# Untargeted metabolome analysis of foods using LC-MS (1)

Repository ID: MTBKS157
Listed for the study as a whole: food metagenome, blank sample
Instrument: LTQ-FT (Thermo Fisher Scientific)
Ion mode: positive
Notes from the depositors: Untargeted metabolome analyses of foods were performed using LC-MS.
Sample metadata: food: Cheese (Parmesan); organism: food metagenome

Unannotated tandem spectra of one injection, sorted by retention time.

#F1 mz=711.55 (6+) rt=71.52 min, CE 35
mass | intensity
:--- | :---
690.13 | 102
701.14 | 94
761.56 | 121
772.02 | 88
784.94 | 103
790.31 | 94
799.06 | 189
804.58 | 131
980.23 | 111
1005.80 | 94
1231.09 | 82
1894.98 | 96
1908.30 | 135
1920.58 | 405
1921.41 | 130
1940.25 | 362
1949.11 | 86
1952.82 | 139
1955.09 | 78
1963.58 | 94
1964.97 | 128
1966.67 | 184
1967.44 | 1000
1969.33 | 213
1970.19 | 100
1972.27 | 353
1973.75 | 289
1974.97 | 90
1977.43 | 694
1978.99 | 165
1988.30 | 130
1989.67 | 344
1990.51 | 116
1991.15 | 151
1993.23 | 142
1994.31 | 241

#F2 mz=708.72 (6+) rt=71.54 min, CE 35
mass | intensity
:--- | :---
683.22 | 288
686.60 | 176
690.32 | 194
691.24 | 168
692.49 | 339
721.96 | 170
753.94 | 202
761.86 | 327
764.39 | 459
776.33 | 262
778.26 | 179
781.36 | 375
782.22 | 194
792.74 | 197
794.70 | 297
795.69 | 396
798.21 | 369
802.03 | 341
940.36 | 180
951.59 | 213
976.46 | 643
977.26 | 424
1001.13 | 415
1888.91 | 398
1931.43 | 237
1937.45 | 205
1951.66 | 383
1966.11 | 524
1970.97 | 169
1974.27 | 285
1976.07 | 466
1979.37 | 969
1980.94 | 319
1986.89 | 288
1992.17 | 818
1998.57 | 1000

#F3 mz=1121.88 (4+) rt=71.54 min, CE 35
mass | intensity
:--- | :---
753.03 | 47
990.10 | 61
1092.38 | 41
1122.07 | 53
1195.48 | 78
1247.99 | 60
1348.06 | 49
1372.76 | 49
1418.32 | 100
1741.08 | 46
1808.72 | 102
1821.41 | 143
1879.75 | 77
1907.57 | 123
1912.30 | 41
1928.72 | 58
1931.17 | 497
1947.39 | 483
1951.52 | 91
1954.08 | 1000
1963.19 | 259
1967.22 | 116
1968.25 | 71
1974.24 | 84
1978.32 | 84
1981.74 | 61
1983.90 | 228
1986.80 | 90
1987.74 | 89
1988.65 | 181
1991.10 | 82
1992.29 | 38
1993.44 | 334
1995.75 | 175
1996.69 | 152
1999.53 | 483

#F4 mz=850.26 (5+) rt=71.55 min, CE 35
mass | intensity
:--- | :---
746.52 | 64
772.35 | 84
784.90 | 76
798.48 | 92
827.34 | 67
882.38 | 265
919.80 | 198
941.24 | 83
942.19 | 68
951.13 | 179
951.99 | 129
969.37 | 86
972.20 | 66
976.65 | 586
981.87 | 75
994.29 | 90
997.24 | 109
1001.11 | 404
1002.03 | 374
1301.33 | 88
1891.16 | 185
1911.67 | 72
1916.50 | 144
1924.96 | 293
1933.50 | 134
1960.98 | 141
1962.75 | 136
1969.76 | 95
1973.59 | 121
1978.55 | 299
1979.96 | 75
1985.86 | 214
1988.72 | 1000
1993.82 | 67
1997.38 | 109
1999.00 | 210

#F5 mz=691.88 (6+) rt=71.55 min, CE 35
mass | intensity
:--- | :---
648.53 | 118
667.31 | 135
734.01 | 91
755.95 | 296
761.74 | 100
774.67 | 142
778.19 | 348
781.76 | 744
784.92 | 91
807.74 | 201
855.71 | 90
875.35 | 120
902.05 | 87
931.83 | 134
940.24 | 91
1894.25 | 350
1900.21 | 187
1921.42 | 89
1934.06 | 127
1941.10 | 282
1948.43 | 91
1955.52 | 151
1959.68 | 214
1961.67 | 197
1971.59 | 93
1972.93 | 90
1974.96 | 544
1975.61 | 147
1979.71 | 332
1985.68 | 96
1988.44 | 100
1989.34 | 144
1991.63 | 457
1992.69 | 133
1993.76 | 1000
1994.58 | 243

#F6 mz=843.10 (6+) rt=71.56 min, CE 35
mass | intensity
:--- | :---
810.30 | 84
812.74 | 65
813.35 | 95
826.83 | 63
858.02 | 65
868.39 | 72
915.28 | 72
922.81 | 81
942.90 | 163
957.70 | 102
962.57 | 312
974.36 | 139
1879.01 | 83
1881.20 | 79
1886.70 | 72
1889.56 | 122
1902.85 | 116
1905.35 | 88
1921.61 | 296
1925.81 | 151
1937.53 | 82
1942.35 | 79
1957.84 | 121
1962.98 | 101
1965.32 | 86
1966.44 | 66
1969.82 | 125
1970.54 | 109
1980.31 | 101
1991.43 | 1000
1993.19 | 91
1995.12 | 161
1995.99 | 203
1996.73 | 166
1997.50 | 92
1999.66 | 178

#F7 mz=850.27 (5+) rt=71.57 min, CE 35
mass | intensity
:--- | :---
761.72 | 152
801.38 | 138
824.64 | 142
827.69 | 176
830.35 | 170
941.71 | 138
951.80 | 275
972.28 | 152
976.75 | 912
996.95 | 146
1000.98 | 273
1001.60 | 669
1002.31 | 175
1220.44 | 151
1301.38 | 420
1827.95 | 145
1895.05 | 177
1917.53 | 432
1927.56 | 208
1932.69 | 186
1940.25 | 286
1951.18 | 318
1956.18 | 590
1961.52 | 352
1962.23 | 766
1966.02 | 198
1967.87 | 345
1970.10 | 149
1983.32 | 154
1986.53 | 228
1988.26 | 302
1991.70 | 199
1993.77 | 164
1995.03 | 892
1996.39 | 1000
1997.20 | 143

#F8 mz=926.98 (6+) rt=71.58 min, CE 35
mass | intensity
:--- | :---
818.97 | 169
839.38 | 126
880.26 | 131
902.88 | 77
908.88 | 126
949.64 | 127
995.30 | 84
1118.85 | 79
1173.44 | 83
1211.41 | 144
1832.01 | 450
1856.73 | 61
1890.17 | 181
1914.09 | 99
1917.24 | 72
1934.52 | 71
1939.43 | 362
1941.19 | 75
1943.85 | 380
1947.20 | 61
1957.85 | 1000
1960.48 | 394
1964.17 | 106
1966.54 | 67
1973.26 | 63
1975.61 | 99
1976.50 | 73
1977.92 | 338
1980.37 | 127
1981.96 | 63
1984.44 | 820
1988.16 | 757
1989.99 | 100
1991.17 | 65
1993.13 | 518
1999.36 | 592

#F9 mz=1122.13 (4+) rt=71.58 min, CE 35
mass | intensity
:--- | :---
1008.56 | 346
1064.22 | 386
1074.03 | 276
1087.05 | 238
1122.12 | 198
1151.80 | 257
1196.15 | 840
1247.86 | 400
1248.52 | 190
1249.34 | 179
1267.12 | 229
1348.35 | 392
1461.18 | 212
1511.93 | 483
1610.17 | 335
1820.13 | 228
1891.85 | 227
1912.41 | 164
1921.64 | 381
1923.34 | 615
1931.79 | 295
1935.98 | 854
1959.78 | 509
1965.17 | 944
1966.69 | 284
1969.50 | 627
1971.15 | 216
1977.19 | 306
1978.74 | 210
1982.05 | 165
1987.95 | 272
1989.50 | 1000
1991.72 | 880
1994.54 | 303
1995.76 | 274
1997.24 | 610

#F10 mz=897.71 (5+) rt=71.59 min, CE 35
mass | intensity
:--- | :---
874.06 | 75
986.99 | 43
1040.10 | 40
1130.81 | 21
1856.04 | 28
1883.21 | 55
1887.24 | 25
1891.61 | 23
1901.36 | 111
1902.65 | 30
1904.23 | 63
1908.30 | 26
1919.24 | 28
1925.49 | 53
1928.18 | 24
1935.41 | 97
1943.29 | 833
1944.40 | 23
1951.77 | 210
1952.90 | 38
1957.24 | 42
1959.57 | 133
1962.71 | 25
1967.10 | 176
1977.22 | 421
1978.38 | 168
1979.59 | 439
1981.42 | 122
1986.34 | 1000
1989.15 | 237
1990.49 | 57
1993.37 | 21
1994.91 | 38
1995.91 | 274
1997.97 | 20
1998.79 | 57

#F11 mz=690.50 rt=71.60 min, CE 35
mass | intensity
:--- | :---
302.32 | 319
371.83 | 95
439.19 | 65
462.48 | 90
466.97 | 97
491.74 | 32
492.45 | 35
529.52 | 203
530.48 | 89
554.54 | 34
576.99 | 32
613.02 | 88
621.31 | 61
625.17 | 362
629.88 | 222
636.45 | 90
643.69 | 117
644.86 | 186
654.03 | 151
659.29 | 519
660.63 | 75
664.89 | 1000
665.49 | 169
668.49 | 168
670.61 | 90
671.47 | 93
672.25 | 189
673.67 | 85
677.50 | 148
679.50 | 217
683.82 | 44

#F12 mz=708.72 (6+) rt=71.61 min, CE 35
mass | intensity
:--- | :---
677.03 | 176
687.25 | 161
690.48 | 272
692.03 | 233
692.67 | 306
698.65 | 226
744.44 | 200
761.84 | 495
764.55 | 174
772.56 | 157
775.87 | 242
781.39 | 694
784.35 | 182
785.28 | 161
790.52 | 212
792.83 | 176
794.89 | 259
795.71 | 408
798.49 | 568
801.73 | 508
802.42 | 246
824.82 | 180
828.16 | 136
940.50 | 234
951.84 | 307
976.58 | 892
977.36 | 219
1001.40 | 396
1930.68 | 614
1967.51 | 399
1971.13 | 495
1972.74 | 257
1974.62 | 378
1978.06 | 271
1979.23 | 201
1990.96 | 1000

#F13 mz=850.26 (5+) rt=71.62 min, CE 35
mass | intensity
:--- | :---
781.47 | 121
951.41 | 115
976.34 | 220
989.73 | 64
997.77 | 84
1001.19 | 270
1002.09 | 73
1079.21 | 68
1846.07 | 81
1896.76 | 353
1912.94 | 62
1930.11 | 107
1931.26 | 62
1933.62 | 328
1937.24 | 86
1940.26 | 81
1945.29 | 95
1947.45 | 315
1950.90 | 139
1953.83 | 190
1964.33 | 98
1965.86 | 80
1967.79 | 304
1968.71 | 103
1972.39 | 127
1974.40 | 134
1976.96 | 299
1981.55 | 476
1982.27 | 103
1986.33 | 162
1987.56 | 85
1988.86 | 199
1990.81 | 551
1991.50 | 254
1997.83 | 210
1999.28 | 1000

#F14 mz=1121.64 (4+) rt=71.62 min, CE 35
mass | intensity
:--- | :---
990.05 | 81
1095.06 | 70
1348.07 | 87
1813.82 | 74
1855.04 | 102
1873.13 | 90
1883.59 | 69
1884.33 | 420
1891.72 | 57
1914.25 | 89
1928.03 | 67
1937.29 | 53
1942.11 | 674
1944.65 | 175
1947.72 | 68
1950.32 | 59
1955.27 | 166
1957.32 | 117
1959.52 | 87
1961.94 | 927
1965.06 | 58
1966.24 | 80
1968.50 | 81
1971.43 | 250
1974.39 | 582
1976.10 | 733
1981.24 | 135
1983.76 | 158
1985.02 | 69
1987.14 | 231
1988.72 | 271
1989.93 | 103
1990.54 | 1000
1994.08 | 145
1995.84 | 223
1999.62 | 120

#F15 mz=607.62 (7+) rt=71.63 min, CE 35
mass | intensity
:--- | :---
665.49 | 446
668.58 | 222
672.23 | 172
684.07 | 119
687.03 | 103
687.71 | 198
690.30 | 427
1890.38 | 227
1891.32 | 105
1907.15 | 296
1924.09 | 292
1932.67 | 302
1935.29 | 129
1937.18 | 190
1943.74 | 430
1946.00 | 532
1948.85 | 743
1953.22 | 198
1955.00 | 655
1956.22 | 368
1961.17 | 637
1963.34 | 251
1965.34 | 195
1966.89 | 476
1967.54 | 368
1976.88 | 329
1978.32 | 276
1979.88 | 181
1982.07 | 491
1983.11 | 503
1983.83 | 179
1986.92 | 254
1989.55 | 193
1994.68 | 220
1995.81 | 481
1997.62 | 1000

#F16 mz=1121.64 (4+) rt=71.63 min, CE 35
mass | intensity
:--- | :---
1833.77 | 108
1842.68 | 117
1845.88 | 62
1850.10 | 96
1879.90 | 96
1894.30 | 41
1916.37 | 57
1924.78 | 69
1926.40 | 131
1928.89 | 442
1930.27 | 222
1930.88 | 360
1942.12 | 43
1943.90 | 553
1947.35 | 72
1951.57 | 45
1953.74 | 192
1956.18 | 95
1962.01 | 68
1962.76 | 86
1963.73 | 42
1965.03 | 123
1966.75 | 262
1971.74 | 45
1974.75 | 644
1976.02 | 104
1979.81 | 54
1980.59 | 76
1981.32 | 47
1984.03 | 499
1988.56 | 313
1992.78 | 550
1995.27 | 39
1996.41 | 650
1997.29 | 1000
1998.45 | 61

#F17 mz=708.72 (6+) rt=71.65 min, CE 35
mass | intensity
:--- | :---
682.25 | 151
686.75 | 89
692.17 | 284
750.46 | 122
761.71 | 107
764.37 | 110
776.53 | 114
781.49 | 361
795.81 | 316
798.23 | 150
801.22 | 172
802.23 | 259
821.50 | 87
831.63 | 87
941.50 | 95
951.63 | 137
976.50 | 312
977.29 | 132
1001.71 | 84
1908.56 | 111
1909.84 | 276
1913.68 | 112
1926.56 | 120
1954.14 | 86
1959.46 | 139
1960.77 | 198
1963.41 | 135
1964.34 | 90
1967.10 | 90
1971.96 | 127
1975.95 | 267
1982.89 | 1000
1984.58 | 87
1986.85 | 168
1987.77 | 105
1992.70 | 84

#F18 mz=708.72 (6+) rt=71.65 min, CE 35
mass | intensity
:--- | :---
687.72 | 41
691.94 | 39
695.25 | 32
753.27 | 42
761.50 | 101
764.69 | 64
775.77 | 37
778.12 | 31
781.10 | 95
786.79 | 55
790.20 | 39
793.17 | 45
794.37 | 50
795.66 | 138
798.55 | 46
801.31 | 73
802.11 | 68
821.28 | 55
830.86 | 36
915.76 | 31
919.48 | 31
951.94 | 78
976.43 | 149
1001.14 | 103
1911.24 | 76
1921.11 | 41
1951.99 | 88
1977.67 | 46
1981.46 | 41
1983.13 | 186
1984.01 | 61
1984.89 | 98
1986.06 | 1000
1990.54 | 53
1993.43 | 198
1996.98 | 86

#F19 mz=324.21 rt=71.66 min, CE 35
mass | intensity
:--- | :---
212.09 | 23
268.17 | 1000

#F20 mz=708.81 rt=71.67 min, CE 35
mass | intensity
:--- | :---
475.12 | 179
556.83 | 236
557.71 | 302
561.76 | 255
588.49 | 182
590.83 | 188
599.81 | 232
620.79 | 205
626.06 | 179
645.63 | 177
646.88 | 470
651.57 | 259
654.44 | 228
662.36 | 425
663.08 | 269
665.40 | 455
666.15 | 162
667.32 | 277
668.78 | 250
671.54 | 142
672.85 | 234
674.55 | 440
677.29 | 476
682.40 | 1000
683.02 | 152
683.73 | 314
686.66 | 773
687.60 | 541
688.70 | 859
690.37 | 446
692.32 | 870
693.65 | 605
694.66 | 353
695.60 | 232
697.72 | 323
698.88 | 659

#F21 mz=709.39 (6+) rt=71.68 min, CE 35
mass | intensity
:--- | :---
677.01 | 237
686.60 | 333
688.58 | 244
690.47 | 303
692.56 | 638
700.20 | 280
747.80 | 279
750.34 | 261
753.57 | 285
761.58 | 585
764.39 | 344
772.69 | 287
775.92 | 509
781.31 | 553
782.08 | 251
783.71 | 298
794.41 | 256
795.77 | 906
798.41 | 962
801.43 | 787
802.12 | 657
828.19 | 263
940.33 | 352
951.80 | 469
976.91 | 1000
1001.49 | 529
1904.96 | 948
1914.16 | 327
1943.91 | 459
1948.15 | 249
1952.99 | 409
1960.49 | 722
1964.68 | 400
1967.82 | 256
1977.03 | 267
1990.80 | 303

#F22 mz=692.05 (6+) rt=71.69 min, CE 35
mass | intensity
:--- | :---
632.64 | 128
648.68 | 264
678.68 | 117
680.46 | 126
682.64 | 188
683.32 | 112
721.94 | 161
733.15 | 119
746.97 | 104
756.04 | 242
761.72 | 155
778.22 | 828
781.73 | 1000
801.20 | 122
804.27 | 248
807.91 | 760
830.23 | 144
835.41 | 151
1915.20 | 101
1916.87 | 106
1930.64 | 343
1932.38 | 185
1940.42 | 112
1964.01 | 197
1966.62 | 361
1973.78 | 173
1975.01 | 101
1979.75 | 128
1980.91 | 244
1985.46 | 153
1987.59 | 173
1989.47 | 231
1990.57 | 103
1991.70 | 127
1994.26 | 367
1999.03 | 181

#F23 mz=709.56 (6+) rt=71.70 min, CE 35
mass | intensity
:--- | :---
665.51 | 183
686.99 | 344
690.16 | 171
692.38 | 361
697.07 | 156
698.93 | 161
735.26 | 167
761.65 | 678
772.48 | 212
775.27 | 239
776.16 | 271
778.22 | 149
781.43 | 1000
784.96 | 141
795.06 | 238
795.88 | 590
798.44 | 459
801.51 | 776
802.36 | 196
821.58 | 183
827.48 | 190
828.40 | 295
864.98 | 141
919.69 | 152
940.40 | 187
951.96 | 476
976.62 | 791
977.56 | 150
1001.48 | 300
1858.73 | 339
1946.09 | 148
1958.94 | 552
1973.17 | 266
1975.43 | 177
1991.34 | 412
1993.39 | 748

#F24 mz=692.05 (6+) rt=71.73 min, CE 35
mass | intensity
:--- | :---
673.76 | 107
682.17 | 71
722.08 | 71
733.00 | 102
734.01 | 60
755.95 | 80
756.90 | 76
764.39 | 58
766.92 | 55
776.10 | 57
777.89 | 281
778.64 | 69
781.72 | 324
800.74 | 75
807.88 | 208
809.04 | 57
821.78 | 65
835.35 | 102
891.14 | 64
940.68 | 83
1888.56 | 90
1911.22 | 147
1928.05 | 61
1947.50 | 61
1958.22 | 459
1961.57 | 103
1963.20 | 141
1968.60 | 63
1969.73 | 65
1980.19 | 297
1981.08 | 292
1983.22 | 1000
1989.20 | 74
1994.45 | 127
1995.72 | 233
1996.62 | 180

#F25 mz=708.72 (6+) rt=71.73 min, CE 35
mass | intensity
:--- | :---
677.11 | 202
692.30 | 341
695.60 | 123
761.72 | 193
769.22 | 153
772.48 | 163
781.48 | 684
784.00 | 262
795.58 | 325
798.33 | 238
801.61 | 230
802.39 | 197
827.87 | 252
976.13 | 229
976.91 | 419
1001.35 | 273
1907.93 | 228
1910.85 | 120
1913.89 | 199
1914.89 | 210
1918.33 | 205
1926.99 | 1000
1931.28 | 176
1935.26 | 348
1954.75 | 200
1961.89 | 280
1964.58 | 427
1966.13 | 270
1974.63 | 355
1975.81 | 330
1978.67 | 201
1979.87 | 128
1981.80 | 215
1990.50 | 336
1993.13 | 187
1998.20 | 244

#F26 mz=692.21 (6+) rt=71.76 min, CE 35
mass | intensity
:--- | :---
648.69 | 127
651.61 | 155
756.06 | 225
761.91 | 195
778.01 | 537
781.85 | 1000
807.99 | 230
821.60 | 124
899.73 | 119
916.02 | 183
952.17 | 167
1861.03 | 356
1881.61 | 211
1895.44 | 183
1906.12 | 118
1908.49 | 199
1910.65 | 261
1929.92 | 117
1932.98 | 114
1949.44 | 132
1954.24 | 285
1956.91 | 128
1959.90 | 160
1965.49 | 304
1967.40 | 164
1970.02 | 318
1972.81 | 126
1977.77 | 254
1981.82 | 303
1983.61 | 715
1989.78 | 432
1994.14 | 273
1994.96 | 476
1996.42 | 295
1998.02 | 398
1999.15 | 756

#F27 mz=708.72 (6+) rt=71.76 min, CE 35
mass | intensity
:--- | :---
660.03 | 39
692.24 | 140
764.26 | 34
781.36 | 125
795.75 | 90
798.72 | 41
801.34 | 95
817.04 | 51
890.49 | 37
940.68 | 34
976.55 | 101
1752.01 | 72
1802.44 | 53
1899.11 | 37
1930.71 | 565
1932.37 | 94
1942.47 | 80
1951.67 | 47
1954.39 | 45
1959.79 | 38
1960.48 | 93
1968.48 | 53
1970.83 | 465
1971.70 | 101
1976.18 | 76
1977.00 | 62
1978.73 | 43
1981.58 | 52
1983.40 | 38
1984.37 | 120
1986.24 | 68
1989.06 | 44
1994.46 | 90
1996.70 | 1000
1997.95 | 32
1999.69 | 47

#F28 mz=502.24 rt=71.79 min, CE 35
mass | intensity
:--- | :---
213.90 | 47
218.12 | 21
227.29 | 23
271.68 | 28
295.15 | 46
307.31 | 21
309.10 | 22
328.54 | 63
359.25 | 93
371.48 | 21
373.51 | 58
387.13 | 1000
391.56 | 20
428.79 | 32
431.97 | 28
447.92 | 23
450.40 | 54
453.55 | 30
456.30 | 47
460.92 | 29
466.14 | 31
466.88 | 39
467.62 | 23
479.47 | 88
483.37 | 122
484.23 | 112

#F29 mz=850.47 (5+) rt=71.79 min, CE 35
mass | intensity
:--- | :---
704.85 | 74
761.80 | 59
795.74 | 68
801.61 | 121
830.57 | 59
838.26 | 103
839.59 | 125
882.81 | 129
926.49 | 55
941.56 | 181
947.27 | 146
951.84 | 236
976.57 | 497
994.22 | 101
997.44 | 108
1001.39 | 1000
1177.01 | 76
1253.61 | 67
1301.80 | 62
1883.31 | 84
1884.57 | 55
1910.13 | 55
1936.69 | 63
1947.20 | 74
1950.97 | 93
1958.39 | 60
1962.79 | 70
1968.07 | 173
1976.91 | 197
1983.69 | 298
1987.49 | 75
1989.58 | 133
1990.56 | 86
1991.59 | 126
1995.54 | 69
1999.42 | 205

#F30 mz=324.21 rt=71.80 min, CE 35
mass | intensity
:--- | :---
268.12 | 1000

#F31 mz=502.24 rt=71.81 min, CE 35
mass | intensity
:--- | :---
163.32 | 24
232.97 | 36
263.16 | 36
265.20 | 21
267.33 | 21
274.43 | 23
280.91 | 67
369.31 | 45
387.14 | 1000
388.99 | 57
393.64 | 40
398.37 | 43
416.36 | 22
421.37 | 63
432.24 | 29
453.22 | 25
456.74 | 26
457.73 | 58
466.26 | 45
471.57 | 22
483.90 | 107
484.50 | 55
485.25 | 51

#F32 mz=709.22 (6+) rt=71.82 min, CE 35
mass | intensity
:--- | :---
688.71 | 163
697.34 | 161
741.77 | 88
761.50 | 116
762.21 | 138
765.00 | 144
781.45 | 380
795.04 | 295
799.06 | 82
801.60 | 221
802.30 | 229
804.73 | 83
916.52 | 81
976.48 | 103
1001.54 | 121
1886.68 | 135
1926.66 | 135
1937.61 | 222
1940.25 | 92
1943.27 | 168
1944.71 | 106
1951.73 | 84
1964.03 | 105
1971.64 | 1000
1972.85 | 97
1974.10 | 178
1975.76 | 261
1980.74 | 86
1983.31 | 95
1984.79 | 220
1986.09 | 82
1987.01 | 135
1989.08 | 155
1992.88 | 545
1994.51 | 289
1997.78 | 81

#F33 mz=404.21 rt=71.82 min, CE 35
mass | intensity
:--- | :---
166.66 | 22
266.73 | 24
270.35 | 25
314.14 | 24
326.29 | 25
329.02 | 32
337.23 | 117
355.16 | 627
373.14 | 73
386.33 | 163
387.19 | 1000

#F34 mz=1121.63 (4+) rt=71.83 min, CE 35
mass | intensity
:--- | :---
1008.53 | 34
1064.32 | 23
1092.51 | 39
1196.01 | 26
1248.27 | 98
1348.56 | 68
1418.60 | 45
1902.72 | 56
1935.22 | 57
1946.56 | 29
1948.20 | 43
1959.31 | 32
1960.94 | 22
1968.14 | 39
1973.84 | 25
1981.82 | 69
1984.10 | 67
1986.99 | 23
1990.56 | 1000
1994.10 | 70
1994.97 | 38
1995.63 | 142
1996.46 | 32
1999.04 | 447

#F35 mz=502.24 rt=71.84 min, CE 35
mass | intensity
:--- | :---
176.09 | 89
280.95 | 173
309.36 | 67
368.99 | 218
386.56 | 79
387.26 | 1000
427.25 | 78
429.28 | 54
456.25 | 23
459.17 | 49
483.72 | 61

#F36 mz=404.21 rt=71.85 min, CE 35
mass | intensity
:--- | :---
171.01 | 24
230.31 | 84
280.84 | 36
285.46 | 51
287.40 | 34
326.13 | 22
337.29 | 27
355.34 | 67
359.32 | 24
360.65 | 21
369.24 | 28
373.26 | 25
386.58 | 412
387.27 | 1000

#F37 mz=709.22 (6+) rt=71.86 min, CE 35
mass | intensity
:--- | :---
692.34 | 54
772.41 | 47
781.32 | 49
781.97 | 46
795.60 | 149
798.46 | 60
801.70 | 118
865.21 | 36
882.65 | 31
911.41 | 33
976.77 | 66
1001.50 | 124
1858.23 | 33
1888.15 | 98
1906.61 | 73
1914.84 | 45
1920.74 | 223
1921.50 | 68
1931.04 | 33
1933.23 | 77
1936.59 | 174
1942.51 | 53
1956.57 | 48
1958.61 | 48
1962.40 | 120
1964.90 | 105
1976.07 | 212
1977.95 | 95
1979.59 | 205
1982.26 | 34
1983.53 | 529
1984.21 | 33
1987.25 | 34
1990.24 | 79
1997.40 | 290
1998.67 | 1000

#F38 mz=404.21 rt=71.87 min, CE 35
mass | intensity
:--- | :---
337.44 | 25
355.16 | 73
386.51 | 87
387.25 | 1000

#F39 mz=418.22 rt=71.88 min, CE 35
mass | intensity
:--- | :---
266.87 | 43
281.08 | 51
369.26 | 38
387.21 | 1000

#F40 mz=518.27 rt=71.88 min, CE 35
mass | intensity
:--- | :---
263.17 | 24
267.18 | 34
281.21 | 74
369.13 | 47
387.13 | 1000
501.39 | 25
